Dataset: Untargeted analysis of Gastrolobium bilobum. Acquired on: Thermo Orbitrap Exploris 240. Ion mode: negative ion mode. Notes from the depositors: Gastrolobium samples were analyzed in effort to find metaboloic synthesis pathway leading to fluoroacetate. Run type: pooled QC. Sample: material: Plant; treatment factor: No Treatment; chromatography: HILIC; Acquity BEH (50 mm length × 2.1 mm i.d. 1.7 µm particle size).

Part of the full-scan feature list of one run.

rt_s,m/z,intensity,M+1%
61,446.039,1.2e5,-
61,78.919,9.3e4,-
61,298.030,8.3e4,-
61,80.917,1.7e5,-
61,345.963,7.6e4,-
61,412.136,1.9e5,-
61,78.919,1.3e5,-
61,424.108,1.6e5,-
61,189.004,1.4e5,-
61,204.085,8.6e4,-
62,318.932,1.0e5,-
62,295.031,8.2e4,-
62,308.956,1.6e5,-
62,300.027,6.2e4,-
62,224.763,2.1e5,-
62,448.961,1.3e5,-
62,257.023,1.2e5,-
62,369.007,1.1e5,-
62,423.105,5.6e5,-
62,197.007,1.6e5,-
62,554.996,2.3e5,-
62,274.948,1.9e5,-
62,405.094,1.3e5,-
62,156.975,1.1e5,-
62,242.000,1.1e5,-
62,332.950,8.2e4,-
62,182.970,2.6e5,-
62,280.916,1.3e5,-
62,256.971,3.2e5,-
62,430.987,2.0e5,-
62,365.073,1.7e5,-
62,80.917,1.6e5,-
62,56.749,8.3e4,-
63,447.959,5.1e5,-
63,309.046,2.9e5,-
63,307.017,2.7e5,-
63,308.984,2.1e5,-
63,302.066,1.3e5,-
63,63.504,1.0e5,-
63,375.015,8.4e4,-
